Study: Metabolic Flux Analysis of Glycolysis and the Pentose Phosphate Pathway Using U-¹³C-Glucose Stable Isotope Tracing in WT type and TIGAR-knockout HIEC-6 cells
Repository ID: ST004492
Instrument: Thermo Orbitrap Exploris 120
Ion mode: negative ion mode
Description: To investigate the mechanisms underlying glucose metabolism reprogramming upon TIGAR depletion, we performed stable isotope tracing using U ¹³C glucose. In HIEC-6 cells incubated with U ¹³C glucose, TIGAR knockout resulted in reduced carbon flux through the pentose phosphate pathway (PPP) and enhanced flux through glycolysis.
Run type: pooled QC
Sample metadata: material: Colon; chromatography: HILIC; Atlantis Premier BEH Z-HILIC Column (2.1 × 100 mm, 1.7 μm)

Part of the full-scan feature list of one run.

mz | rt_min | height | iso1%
336.8280 | 5.79 | 3.4e5 | -
782.9806 | 5.79 | 3.1e5 | -
133.0268 | 5.79 | 2.9e5 | -
804.9627 | 5.79 | 2.1e5 | -
816.9214 | 5.79 | 1.8e5 | -
839.9013 | 5.79 | 1.8e5 | -
280.8079 | 5.79 | 1.7e5 | -
111.0200 | 5.79 | 1.4e5 | -
235.9806 | 5.79 | 1.2e5 | -
687.7351 | 5.79 | 1.2e5 | -
587.0296 | 5.79 | 7.4e5 | 19
817.9199 | 5.79 | 4.5e5 | -
161.0217 | 5.79 | 4.1e5 | -
323.0284 | 5.79 | 3.6e5 | -
456.8461 | 5.79 | 3.0e5 | -
561.0167 | 5.79 | 2.7e5 | -
706.9889 | 5.79 | 2.3e5 | -
588.7601 | 5.79 | 1.7e5 | -
92.0128 | 5.79 | 1.6e5 | -
902.9385 | 5.79 | 1.5e5 | -
157.0394 | 5.79 | 1.5e5 | -
108.0315 | 5.79 | 1.4e5 | -
216.0818 | 5.79 | 1.3e5 | -
294.8248 | 5.80 | 1.1e6 | -
664.9734 | 5.80 | 3.3e5 | -
276.8147 | 5.80 | 2.3e5 | -
535.0372 | 5.80 | 2.0e5 | -
298.9085 | 5.80 | 1.7e5 | -
168.9813 | 5.81 | 9.1e5 | -
298.9264 | 5.81 | 2.1e5 | -
545.9810 | 5.81 | 1.9e5 | -
217.0659 | 5.81 | 1.3e5 | -
547.9240 | 5.82 | 2.5e5 | -
377.0339 | 5.82 | 1.8e5 | -
302.0517 | 5.82 | 1.6e5 | -
217.0829 | 5.82 | 1.6e5 | -
363.9249 | 5.82 | 1.5e5 | -
288.9790 | 5.82 | 1.4e5 | -
667.8817 | 5.82 | 1.4e5 | -
161.0456 | 5.82 | 1.2e5 | -
